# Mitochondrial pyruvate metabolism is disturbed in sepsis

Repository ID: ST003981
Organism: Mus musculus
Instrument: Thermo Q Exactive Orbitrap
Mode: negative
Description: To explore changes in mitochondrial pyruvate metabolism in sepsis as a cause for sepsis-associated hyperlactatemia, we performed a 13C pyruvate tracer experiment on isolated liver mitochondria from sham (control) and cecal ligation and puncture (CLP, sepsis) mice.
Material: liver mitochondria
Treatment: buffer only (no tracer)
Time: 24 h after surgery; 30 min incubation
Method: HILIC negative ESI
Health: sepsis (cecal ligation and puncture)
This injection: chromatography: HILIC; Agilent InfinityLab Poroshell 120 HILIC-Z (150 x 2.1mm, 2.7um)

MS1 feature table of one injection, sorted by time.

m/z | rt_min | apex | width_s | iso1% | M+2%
156.043 | 1.01 | 1.2e6 | 34 | - | -
158.118 | 1.01 | 2.6e6 | 33 | 10 | -
115.040 | 1.01 | 1.4e6 | 49 | - | -
171.102 | 1.01 | 4.3e5 | 45 | - | -
127.001 | 1.02 | 2.1e6 | 12 | - | -
180.083 | 1.02 | 1.4e6 | 3 | 9 | -
180.091 | 1.03 | 1.4e6 | 9 | 16 | -
180.081 | 1.03 | 6.4e5 | 8 | 19 | -
210.999 | 1.04 | 4.2e5 | 35 | - | -
332.951 | 1.05 | 1.5e6 | 11 | 10 | 35
333.949 | 1.05 | 1.4e6 | 19 | - | -
418.972 | 1.05 | 8.0e5 | 5 | - | -
283.027 | 1.05 | 7.8e5 | 8 | - | -
223.019 | 1.05 | 7.7e5 | 7 | - | -
415.952 | 1.05 | 5.0e5 | 8 | - | -
322.056 | 1.05 | 4.5e5 | 12 | - | -
201.025 | 1.06 | 1.2e7 | 17 | 6 | 14
336.969 | 1.06 | 1.9e6 | 6 | 10 | 14
227.101 | 1.06 | 1.8e6 | 7 | - | -
202.026 | 1.06 | 1.6e6 | 15 | 19 | 10
238.993 | 1.06 | 1.1e6 | 6 | - | -
299.001 | 1.06 | 1.1e6 | 6 | - | -
434.947 | 1.06 | 1.1e6 | 5 | - | -
320.995 | 1.06 | 9.8e5 | 6 | - | -
254.967 | 1.06 | 8.5e5 | 6 | - | -
323.144 | 1.06 | 4.8e5 | 9 | - | -
243.074 | 1.07 | 2.3e6 | 6 | 9 | 7
142.975 | 1.07 | 2.0e6 | 9 | - | -
180.092 | 1.07 | 2.0e6 | 10 | - | -
352.942 | 1.07 | 1.5e6 | 5 | - | -
187.009 | 1.07 | 1.0e6 | 18 | 15 | -
163.072 | 1.07 | 6.5e5 | 10 | - | -
182.094 | 1.07 | 5.9e5 | 9 | - | -
450.920 | 1.07 | 5.4e5 | 5 | - | -
153.064 | 1.07 | 5.3e5 | 9 | - | -
431.926 | 1.07 | 4.5e5 | 8 | - | -
180.094 | 1.07 | 4.3e5 | 9 | - | -
266.171 | 1.09 | 1.3e6 | 8 | 11 | -
273.156 | 1.09 | 6.6e5 | 9 | - | -
208.118 | 1.09 | 5.0e5 | 11 | - | -
229.059 | 1.09 | 4.7e5 | 7 | - | -
213.085 | 1.09 | 4.2e5 | 8 | - | -
216.135 | 1.10 | 5.7e6 | 9 | 8 | -
131.082 | 1.10 | 2.9e6 | 6 | - | -
184.136 | 1.10 | 2.0e6 | 8 | 7 | -
120.066 | 1.10 | 2.0e6 | 9 | - | -
232.129 | 1.10 | 2.0e6 | 8 | 7 | -
122.025 | 1.10 | 1.9e6 | 42 | 7 | -
181.085 | 1.10 | 1.2e6 | 10 | - | -
202.119 | 1.10 | 9.4e5 | 8 | - | -
246.145 | 1.10 | 9.0e5 | 9 | - | -
244.140 | 1.10 | 6.0e5 | 8 | - | -
242.150 | 1.10 | 5.5e5 | 7 | - | -
222.134 | 1.10 | 5.0e5 | 9 | - | -
304.186 | 1.10 | 4.6e5 | 9 | - | -
244.166 | 1.11 | 3.6e6 | 7 | 11 | -
263.096 | 1.11 | 2.5e6 | 6 | 14 | 9
173.104 | 1.11 | 1.7e6 | 9 | 7 | -
147.020 | 1.11 | 7.0e5 | 46 | - | -
148.061 | 1.11 | 6.5e5 | 34 | - | -
118.030 | 1.11 | 4.4e5 | 44 | - | -
260.135 | 1.11 | 4.3e5 | 9 | - | -
314.978 | 1.13 | 9.9e5 | 13 | 9 | -
272.172 | 1.13 | 8.2e5 | 8 | - | -
225.099 | 1.14 | 5.5e5 | 9 | - | -
255.109 | 1.16 | 8.2e5 | 28 | 14 | -
287.135 | 1.16 | 4.9e5 | 8 | - | -
154.062 | 1.17 | 6.0e6 | 9 | 6 | -
258.181 | 1.17 | 2.0e6 | 21 | 13 | -
221.957 | 1.18 | 7.2e5 | 2 | - | -
393.961 | 1.19 | 5.6e5 | 19 | - | -
189.979 | 1.20 | 4.9e5 | 20 | - | -
265.139 | 1.20 | 4.4e5 | 7 | - | -
116.928 | 1.21 | 1.1e7 | 5 | - | -
202.987 | 1.21 | 1.4e6 | 20 | - | -
286.187 | 1.22 | 5.2e5 | 18 | - | -
299.004 | 1.24 | 8.4e5 | 21 | - | -
121.029 | 1.25 | 1.5e6 | 47 | - | -
94.030 | 1.29 | 1.4e6 | 45 | - | -
192.087 | 1.29 | 8.9e5 | 30 | - | -
189.067 | 1.30 | 8.9e5 | 5 | 10 | -
202.989 | 1.34 | 5.8e5 | 24 | - | -
806.302 | 1.34 | 5.5e5 | 5 | 41 | -
746.282 | 1.34 | 5.4e5 | 5 | 33 | -
180.083 | 1.35 | 7.3e5 | 12 | - | -
116.928 | 1.37 | 9.3e6 | 13 | - | -
232.998 | 1.38 | 1.1e6 | 21 | - | -
231.978 | 1.38 | 5.6e5 | 10 | - | -
232.975 | 1.39 | 3.9e6 | 20 | 7 | 3
249.977 | 1.39 | 7.7e5 | 26 | - | -
294.051 | 1.39 | 5.0e5 | 31 | - | -
271.939 | 1.41 | 7.5e5 | 20 | - | -
218.139 | 1.44 | 5.7e5 | 50 | 13 | -
145.062 | 1.46 | 8.2e6 | 2 | - | -
242.079 | 1.46 | 2.8e6 | 2 | - | -
220.118 | 1.46 | 9.7e5 | 3 | - | -
104.035 | 1.47 | 7.5e6 | 2 | 10 | -
131.046 | 1.47 | 7.0e6 | 2 | 9 | -
124.007 | 1.47 | 4.7e6 | 2 | - | -
114.056 | 1.47 | 3.2e6 | 7 | - | -
239.076 | 1.47 | 1.2e6 | 7 | - | -
146.082 | 1.47 | 4.5e5 | 3 | - | -
220.973 | 1.48 | 4.9e5 | 5 | - | -
250.984 | 1.48 | 4.8e5 | 4 | - | -
186.038 | 1.48 | 4.7e5 | 4 | - | -
398.118 | 1.48 | 4.4e5 | 5 | - | -
131.046 | 1.49 | 1.4e7 | 2 | 4 | -
361.136 | 1.49 | 4.0e6 | 3 | 13 | -
74.025 | 1.49 | 2.3e6 | 3 | - | -
388.147 | 1.49 | 1.9e6 | 3 | 15 | -
302.099 | 1.49 | 1.8e6 | 4 | 11 | -
113.036 | 1.49 | 1.6e6 | 3 | - | -
90.019 | 1.49 | 1.5e6 | 38 | - | -
114.020 | 1.49 | 1.0e6 | 5 | - | -
195.098 | 1.49 | 9.7e5 | 3 | - | -
331.126 | 1.49 | 8.3e5 | 3 | - | -
118.051 | 1.50 | 7.8e6 | 2 | - | -
242.079 | 1.50 | 7.3e6 | 3 | 7 | -
402.163 | 1.50 | 6.1e6 | 3 | 14 | -
471.150 | 1.50 | 3.8e6 | 2 | 13 | -
134.046 | 1.50 | 1.8e6 | 3 | - | -
188.067 | 1.50 | 1.6e6 | 3 | - | -
225.109 | 1.50 | 1.0e6 | 3 | - | -
573.219 | 1.50 | 1.0e6 | 3 | - | -
284.097 | 1.50 | 7.9e5 | 4 | - | -
227.064 | 1.50 | 7.3e5 | 5 | - | -
236.077 | 1.50 | 7.2e5 | 4 | - | -
253.130 | 1.50 | 6.4e5 | 28 | - | -
374.029 | 1.50 | 6.1e5 | 4 | - | -
429.103 | 1.50 | 6.1e5 | 3 | - | -
272.085 | 1.50 | 4.8e5 | 3 | - | -
659.267 | 1.50 | 4.6e5 | 2 | - | -
175.072 | 1.51 | 1.0e7 | 3 | 7 | -
88.040 | 1.51 | 8.7e6 | 3 | 3 | -
202.083 | 1.51 | 8.6e6 | 3 | 8 | -
127.051 | 1.51 | 4.2e6 | 3 | 5 | -
381.108 | 1.51 | 3.8e6 | 2 | 10 | -
128.035 | 1.51 | 2.6e6 | 4 | - | -
209.114 | 1.51 | 2.0e6 | 3 | - | -
161.057 | 1.51 | 1.9e6 | 4 | - | -
291.141 | 1.51 | 1.6e6 | 3 | - | -
345.141 | 1.51 | 8.7e5 | 3 | - | -
339.061 | 1.51 | 8.4e5 | 2 | - | -
401.154 | 1.51 | 6.9e5 | 3 | - | -
79.957 | 1.51 | 6.6e5 | 3 | - | -
261.999 | 1.51 | 6.3e5 | 5 | - | -
146.059 | 1.51 | 5.8e5 | 3 | - | -
125.007 | 1.51 | 4.6e5 | 3 | - | -
280.102 | 1.51 | 4.5e5 | 4 | - | -
291.130 | 1.51 | 4.5e5 | 2 | - | -
313.111 | 1.51 | 4.4e5 | 2 | - | -
216.098 | 1.52 | 1.0e7 | 3 | 8 | -
191.067 | 1.52 | 4.0e6 | 3 | 6 | -
332.167 | 1.52 | 2.8e6 | 3 | 11 | -
325.123 | 1.52 | 1.4e6 | 3 | - | -
375.152 | 1.52 | 1.1e6 | 3 | - | -
311.113 | 1.52 | 7.0e5 | 2 | - | -
305.157 | 1.53 | 4.5e6 | 2 | - | -
259.104 | 1.53 | 4.4e6 | 3 | 10 | -
186.100 | 1.53 | 3.3e6 | 3 | - | -
179.056 | 1.53 | 2.9e6 | 7 | 7 | -
298.113 | 1.53 | 2.2e6 | 2 | - | -
218.077 | 1.53 | 1.9e6 | 3 | - | -
246.120 | 1.53 | 1.8e6 | 3 | - | -
346.183 | 1.53 | 1.7e6 | 2 | - | -
239.124 | 1.53 | 1.0e6 | 3 | - | -
176.093 | 1.53 | 7.0e5 | 3 | - | -
275.147 | 1.53 | 6.0e5 | 2 | - | -
412.144 | 1.53 | 5.0e5 | 3 | - | -
212.074 | 1.54 | 1.4e7 | 5 | - | -
189.088 | 1.54 | 6.5e6 | 2 | 7 | -
274.140 | 1.54 | 3.0e6 | 3 | 13 | -
232.093 | 1.54 | 2.2e6 | 3 | - | -
339.139 | 1.54 | 1.2e6 | 3 | - | -
264.108 | 1.54 | 8.1e5 | 3 | - | -
178.072 | 1.54 | 7.4e5 | 4 | - | -
182.049 | 1.54 | 6.6e5 | 3 | - | -
483.132 | 1.55 | 1.7e6 | 2 | - | -
658.232 | 1.55 | 1.4e6 | 3 | 34 | -
205.082 | 1.55 | 1.1e6 | 3 | - | -
616.257 | 1.55 | 1.0e6 | 3 | - | -
457.048 | 1.55 | 9.3e5 | 3 | - | -
601.221 | 1.55 | 9.2e5 | 3 | - | -
499.106 | 1.55 | 8.8e5 | 2 | - | -
201.088 | 1.55 | 5.7e5 | 3 | - | -
604.209 | 1.55 | 5.6e5 | 3 | - | -
560.194 | 1.55 | 4.7e5 | 2 | - | -
466.122 | 1.55 | 1.4e7 | 4 | 15 | 4
501.192 | 1.55 | 8.9e6 | 3 | 19 | 4
531.204 | 1.55 | 5.1e6 | 3 | 21 | -
459.043 | 1.55 | 3.7e6 | 4 | 14 | -
430.155 | 1.55 | 3.6e6 | 3 | 18 | -
75.916 | 1.55 | 3.6e6 | 2 | - | -
473.161 | 1.55 | 3.0e6 | 3 | 18 | -
517.188 | 1.55 | 2.9e6 | 3 | 29 | -
558.215 | 1.55 | 2.1e6 | 3 | 24 | -
802.280 | 1.55 | 1.7e6 | 2 | 28 | -
458.046 | 1.55 | 1.6e6 | 3 | - | -
829.291 | 1.55 | 1.5e6 | 2 | 34 | -
574.210 | 1.55 | 1.4e6 | 3 | 23 | -
